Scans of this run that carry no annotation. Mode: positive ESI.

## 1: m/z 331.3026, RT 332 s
```
'95.083' '23'
'99.063' '30'
'99.989' '25'
'111.077' '38'
'137.100' '35'
'154.128' '20'
'158.042' '33'
'203.044' '33'
'203.182' '30'
'219.031' '23'
'223.068' '55'
'224.065' '22'
'225.043' '41'
'225.188' '28'
'226.043' '24'
'227.033' '22'
'229.109' '25'
'239.195' '23'
'247.022' '26'
'263.972' '21'
'295.197' '25'
'295.225' '19'
'299.057' '63'
'299.115' '25'
'313.096' '31'
'313.234' '36'
'313.298' '75'
'328.997' '17'
'329.158' '24'
'329.223' '31'
'329.274' '52'
'331.305' '100'
```

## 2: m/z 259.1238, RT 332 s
```
'89.061' '23'
'109.145' '32'
'111.113' '33'
'124.119' '34'
'135.081' '9'
'145.086' '29'
'167.073' '52'
'168.072' '17'
'171.079' '24'
'184.099' '20'
'197.133' '79'
'200.953' '36'
'230.081' '25'
'239.235' '27'
'241.218' '30'
'257.130' '29'
'257.248' '35'
'259.123' '100'
```

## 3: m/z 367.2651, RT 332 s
```
'117.001' '11'
'178.998' '8'
'249.071' '13'
'267.075' '11'
'277.033' '8'
'277.180' '12'
'285.158' '4'
'311.162' '7'
'313.020' '19'
'316.113' '4'
'320.259' '9'
'325.266' '10'
'345.030' '8'
'347.940' '16'
'351.220' '9'
'357.053' '4'
'365.131' '10'
'365.211' '12'
'365.268' '9'
'365.310' '7'
'367.260' '100'
```

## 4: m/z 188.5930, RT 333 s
```
'89.042' '84'
'97.991' '73'
'107.059' '75'
'146.105' '68'
'147.072' '49'
'148.075' '86'
'152.959' '80'
'170.121' '96'
'170.954' '100'
```

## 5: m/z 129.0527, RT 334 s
```
'128.051' '23'
'129.052' '100'
```

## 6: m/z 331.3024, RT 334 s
```
'95.007' '10'
'95.047' '21'
'99.064' '24'
'109.101' '29'
'117.058' '16'
'135.076' '14'
'149.061' '18'
'149.097' '14'
'153.096' '14'
'203.178' '14'
'204.084' '11'
'204.897' '15'
'205.047' '4'
'223.072' '7'
'235.047' '13'
'267.253' '20'
'269.198' '4'
'289.153' '17'
'294.907' '10'
'295.251' '3'
'297.220' '20'
'297.278' '14'
'298.192' '10'
'308.034' '12'
'310.040' '26'
'312.280' '16'
'313.289' '32'
'314.294' '13'
'315.295' '13'
'315.808' '14'
'329.191' '32'
'329.227' '34'
'329.285' '14'
'329.659' '10'
'331.303' '100'
```

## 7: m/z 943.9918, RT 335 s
```
'292.993' '35'
'316.904' '25'
'319.868' '33'
'330.192' '24'
'333.149' '18'
'342.232' '25'
'356.918' '37'
'377.021' '14'
'383.128' '32'
'434.148' '5'
'484.277' '23'
'487.018' '21'
'520.997' '20'
'530.772' '7'
'541.023' '24'
'555.760' '30'
'602.415' '19'
'665.010' '24'
'685.004' '16'
'690.011' '24'
'779.212' '9'
'781.059' '16'
'798.960' '15'
'806.943' '12'
'836.614' '40'
'903.009' '24'
'907.481' '20'
'924.985' '24'
'926.117' '26'
'940.999' '32'
'942.024' '17'
'942.060' '15'
'943.995' '100'
```

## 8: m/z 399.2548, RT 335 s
```
'125.023' '30'
'173.118' '9'
'177.194' '16'
'184.118' '14'
'185.079' '10'
'224.142' '15'
'242.134' '9'
'283.164' '6'
'301.147' '9'
'327.199' '24'
'329.844' '11'
'339.247' '11'
'343.084' '16'
'353.205' '10'
'366.253' '8'
'373.090' '5'
'373.217' '13'
'379.312' '24'
'381.071' '9'
'397.228' '23'
'397.316' '14'
'399.256' '100'
```

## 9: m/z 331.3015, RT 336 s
```
'95.032' '16'
'97.103' '24'
'109.101' '12'
'113.079' '12'
'113.092' '8'
'125.061' '17'
'129.059' '11'
'131.086' '13'
'132.086' '10'
'148.085' '13'
'149.056' '24'
'149.097' '14'
'153.053' '12'
'167.106' '7'
'195.130' '9'
'197.135' '9'
'211.203' '9'
'225.252' '4'
'226.041' '3'
'247.100' '12'
'257.107' '10'
'259.164' '7'
'274.072' '9'
'279.237' '11'
'295.162' '5'
'296.227' '7'
'313.166' '12'
'313.224' '4'
'313.297' '7'
'329.187' '15'
'329.225' '28'
'331.301' '100'
```

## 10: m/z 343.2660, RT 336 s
```
'81.070' '29'
'95.085' '12'
'109.099' '19'
'111.114' '20'
'129.046' '21'
'131.054' '23'
'143.046' '16'
'157.084' '24'
'163.036' '25'
'163.074' '27'
'227.084' '8'
'229.122' '16'
'233.159' '20'
'240.132' '26'
'251.127' '18'
'258.102' '12'
'282.122' '19'
'283.262' '22'
'285.150' '21'
'285.214' '15'
'285.244' '13'
'297.162' '20'
'315.155' '16'
'323.247' '17'
'325.200' '41'
'325.250' '100'
'326.009' '11'
'326.204' '19'
'326.251' '34'
'327.275' '21'
'341.181' '14'
'341.257' '33'
'343.265' '59'
```

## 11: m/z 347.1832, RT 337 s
```
'95.016' '49'
'95.089' '27'
'109.102' '22'
'133.067' '13'
'163.074' '8'
'178.099' '25'
'181.158' '17'
'183.171' '21'
'191.010' '8'
'205.044' '12'
'231.172' '5'
'273.104' '18'
'291.114' '18'
'307.207' '12'
'313.291' '10'
'327.137' '21'
'327.268' '50'
'329.219' '9'
'329.286' '20'
'330.962' '7'
'331.298' '28'
'331.326' '18'
'331.374' '7'
'334.022' '25'
'347.184' '100'
```

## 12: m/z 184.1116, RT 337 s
```
'107.066' '11'
'135.041' '13'
'167.109' '11'
'169.086' '24'
'177.982' '18'
'184.116' '100'
```

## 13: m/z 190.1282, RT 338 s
```
'161.105' '8'
'165.167' '14'
'173.076' '22'
'190.125' '100'
```

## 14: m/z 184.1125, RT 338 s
```
'110.041' '12'
'113.967' '4'
'132.967' '5'
'141.968' '8'
'147.846' '9'
'159.969' '6'
'160.977' '9'
'162.006' '5'
'163.094' '11'
'179.013' '6'
'179.111' '9'
'184.112' '100'
```

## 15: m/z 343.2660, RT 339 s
```
'128.149' '20'
'129.053' '27'
'157.118' '30'
'171.089' '24'
'173.056' '24'
'173.141' '23'
'179.144' '39'
'195.124' '37'
'199.097' '19'
'209.115' '45'
'250.188' '9'
'251.007' '52'
'267.050' '20'
'280.263' '25'
'282.275' '18'
'290.078' '12'
'323.239' '16'
'324.184' '18'
'325.258' '16'
'327.260' '52'
'327.290' '19'
'328.266' '17'
'336.206' '25'
'341.261' '100'
'343.263' '67'
```

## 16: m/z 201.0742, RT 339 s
```
'97.790' '10'
'99.183' '3'
'190.031' '5'
'191.600' '12'
'201.071' '100'
```

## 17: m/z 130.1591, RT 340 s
```
'129.052' '15'
'130.161' '100'
```

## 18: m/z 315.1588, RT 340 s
```
'155.176' '35'
'163.046' '25'
'171.081' '34'
'187.116' '79'
'188.113' '25'
'200.116' '21'
'217.176' '19'
'236.847' '24'
'268.097' '28'
'269.146' '22'
'279.230' '33'
'282.778' '14'
'297.237' '23'
'298.690' '12'
'299.258' '42'
'315.158' '100'
```

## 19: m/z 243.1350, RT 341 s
```
'121.101' '7'
'129.068' '6'
'185.127' '11'
'191.117' '12'
'201.186' '11'
'203.029' '6'
'203.231' '10'
'204.153' '13'
'225.185' '9'
'227.186' '10'
'232.934' '17'
'243.134' '100'
```

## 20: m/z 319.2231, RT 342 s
```
'109.107' '61'
'165.176' '8'
'201.021' '46'
'218.137' '63'
'243.210' '52'
'249.259' '40'
'299.160' '100'
'303.280' '44'
'306.207' '70'
'317.108' '33'
'317.209' '68'
```

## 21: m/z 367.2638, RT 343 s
```
'117.090' '38'
'117.997' '28'
'145.005' '7'
'163.071' '23'
'175.940' '23'
'201.036' '15'
'202.023' '15'
'202.972' '4'
'257.026' '28'
'293.139' '31'
'293.196' '15'
'323.169' '17'
'330.301' '10'
'349.239' '42'
'365.241' '25'
'367.262' '100'
```

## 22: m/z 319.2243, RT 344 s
```
'98.074' '6'
'99.993' '3'
'107.071' '13'
'134.108' '12'
'168.998' '14'
'172.122' '2'
'177.166' '6'
'187.238' '13'
'217.974' '9'
'223.198' '7'
'235.145' '9'
'259.194' '6'
'263.072' '7'
'273.142' '8'
'277.209' '6'
'299.013' '7'
'301.209' '5'
'303.189' '8'
'303.286' '5'
'317.193' '6'
'319.223' '100'
```

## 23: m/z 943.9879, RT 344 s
```
'115.957' '8'
'247.230' '9'
'256.997' '10'
'274.037' '12'
'295.226' '14'
'321.219' '8'
'349.209' '7'
'392.007' '9'
'451.169' '9'
'459.008' '9'
'461.024' '9'
'487.007' '5'
'566.130' '8'
'608.950' '8'
'622.894' '5'
'678.016' '8'
'679.681' '7'
'693.875' '12'
'744.045' '4'
'748.991' '8'
'750.501' '15'
'793.984' '6'
'804.979' '7'
'877.976' '7'
'885.028' '4'
'903.018' '7'
'904.648' '9'
'918.987' '4'
'921.187' '9'
'923.026' '5'
'925.006' '7'
'929.053' '7'
'939.925' '6'
'939.993' '7'
'941.654' '9'
'943.992' '100'
```

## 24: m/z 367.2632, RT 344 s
```
'214.987' '27'
'249.187' '10'
'255.130' '19'
'269.206' '22'
'285.206' '25'
'289.198' '15'
'306.251' '28'
'310.869' '14'
'327.119' '5'
'329.157' '22'
'338.234' '20'
'344.021' '31'
'345.208' '10'
'346.861' '17'
'361.373' '20'
'365.137' '37'
'365.192' '16'
'365.252' '41'
'365.350' '19'
'367.264' '100'
```

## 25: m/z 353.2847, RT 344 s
```
'117.071' '41'
'132.089' '36'
'143.068' '39'
'149.087' '32'
'151.109' '26'
'167.065' '31'
'221.150' '33'
'222.058' '24'
'223.165' '29'
'231.193' '46'
'248.129' '42'
'249.184' '42'
'275.130' '20'
'292.070' '20'
'308.919' '74'
'313.298' '78'
'317.219' '27'
'317.249' '37'
'330.036' '64'
'331.222' '25'
'331.309' '100'
'332.306' '32'
'333.252' '39'
'337.198' '32'
'351.216' '34'
'353.284' '96'
```

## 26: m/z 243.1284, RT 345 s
```
'85.104' '52'
'97.101' '77'
'116.912' '20'
'163.038' '55'
'177.120' '70'
'202.082' '84'
'221.042' '90'
'225.165' '100'
'225.215' '76'
'226.181' '90'
'227.162' '59'
'227.200' '63'
'239.083' '94'
'239.931' '94'
```

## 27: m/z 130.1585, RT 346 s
```
'113.062' '19'
'130.159' '100'
```

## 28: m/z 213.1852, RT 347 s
```
'93.076' '11'
'97.104' '10'
'101.056' '13'
'135.112' '12'
'150.061' '10'
'153.093' '4'
'167.070' '14'
'180.076' '7'
'196.173' '14'
'205.038' '11'
'207.134' '16'
'209.807' '10'
'213.189' '100'
```

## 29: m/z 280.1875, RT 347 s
```
'97.064' '33'
'99.051' '24'
'121.066' '63'
'123.064' '35'
'127.112' '33'
'135.034' '27'
'149.020' '100'
'149.058' '37'
'172.118' '33'
'173.147' '28'
'181.155' '29'
'187.092' '28'
'189.159' '22'
'199.009' '38'
'205.084' '41'
'211.146' '27'
'217.159' '28'
'220.949' '28'
'223.148' '33'
'225.164' '36'
'239.229' '29'
'240.245' '22'
'241.106' '19'
'245.223' '30'
'261.143' '32'
'263.198' '23'
'267.015' '10'
'273.077' '35'
```

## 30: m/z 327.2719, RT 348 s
```
'85.103' '35'
'93.068' '28'
'113.030' '32'
'129.051' '29'
'137.131' '37'
'147.001' '27'
'174.129' '9'
'177.165' '19'
'183.137' '25'
'209.112' '22'
'229.200' '30'
'233.091' '17'
'247.242' '25'
'257.105' '27'
'267.209' '25'
'291.259' '4'
'293.205' '30'
'293.265' '18'
'303.180' '18'
'307.245' '17'
'309.180' '47'
'325.260' '65'
'325.290' '27'
'327.275' '100'
```

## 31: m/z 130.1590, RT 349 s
```
'75.018' '4'
'102.088' '4'
'130.160' '100'
```

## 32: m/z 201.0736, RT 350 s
```
'134.010' '30'
'174.929' '13'
'176.982' '20'
'201.073' '100'
```

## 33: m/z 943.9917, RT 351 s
```
'241.992' '12'
'264.991' '13'
'314.023' '6'
'314.207' '10'
'325.264' '13'
'340.137' '14'
'392.139' '10'
'398.371' '8'
'441.026' '8'
'473.978' '11'
'496.732' '8'
'506.063' '8'
'508.042' '10'
'582.345' '10'
'583.336' '3'
'618.681' '7'
'626.467' '13'
'635.006' '12'
'697.023' '10'
'725.020' '9'
'735.006' '10'
'739.012' '5'
'773.997' '7'
'785.000' '5'
'799.964' '10'
'812.768' '3'
'898.947' '8'
'909.034' '3'
'909.411' '6'
'942.055' '5'
'943.994' '100'
```

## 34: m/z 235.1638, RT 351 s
```
'101.060' '100'
'115.043' '32'
'125.094' '38'
'135.080' '52'
'174.052' '9'
'194.132' '33'
'202.907' '22'
'217.076' '26'
'220.126' '49'
```

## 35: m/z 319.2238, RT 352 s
```
'111.042' '10'
'133.098' '12'
'148.118' '13'
'175.054' '14'
'178.077' '12'
'214.926' '17'
'256.943' '5'
'261.122' '14'
'279.215' '19'
'299.037' '10'
'299.904' '16'
'302.092' '15'
'303.233' '14'
'308.905' '13'
'319.227' '100'
```

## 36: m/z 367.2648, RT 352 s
```
'151.097' '9'
'221.148' '14'
'223.171' '8'
'291.081' '8'
'301.200' '10'
'306.219' '5'
'319.147' '6'
'321.235' '9'
'327.168' '8'
'345.200' '9'
'349.758' '2'
'351.176' '9'
'365.142' '6'
'365.364' '10'
'367.263' '100'
```

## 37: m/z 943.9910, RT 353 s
```
'113.964' '15'
'151.089' '16'
'156.987' '23'
'235.169' '13'
'293.126' '16'
'329.145' '14'
'331.227' '24'
'356.784' '6'
'379.280' '10'
'424.839' '13'
'465.216' '15'
'537.107' '12'
'611.083' '7'
'732.699' '19'
'851.476' '15'
'866.996' '10'
'891.925' '12'
'901.980' '5'
'906.389' '4'
'929.986' '14'
'941.168' '3'
'941.588' '16'
'943.991' '100'
```

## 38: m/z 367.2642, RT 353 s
```
'117.089' '8'
'136.070' '10'
'169.046' '7'
'172.101' '7'
'179.181' '10'
'185.029' '8'
'196.982' '9'
'205.196' '7'
'215.158' '7'
'218.977' '11'
'223.142' '6'
'248.995' '7'
'251.188' '10'
'302.998' '9'
'310.197' '4'
'315.192' '3'
'315.680' '2'
'315.915' '3'
'316.301' '2'
'348.214' '8'
'349.182' '9'
'357.241' '5'
'365.225' '12'
'367.264' '100'
```

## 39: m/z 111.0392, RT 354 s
```
'79.017' '71'
'99.014' '48'
'105.021' '100'
```

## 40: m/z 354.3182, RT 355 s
```
'95.019' '32'
'125.053' '23'
'146.151' '24'
'147.084' '23'
'183.048' '28'
'205.036' '20'
'211.067' '32'
'223.169' '14'
'243.132' '19'
'251.164' '16'
'293.227' '30'
'307.239' '7'
'313.203' '5'
'313.309' '41'
'331.302' '100'
'332.314' '32'
'335.244' '26'
'337.399' '5'
'351.150' '17'
'354.322' '94'
```

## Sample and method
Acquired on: maXis
This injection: method: C18 reverse phase, ESI positive, maXis; run type: blank
Dataset: Shiseido skin samples
Keywords: skin, beauty products
MassIVE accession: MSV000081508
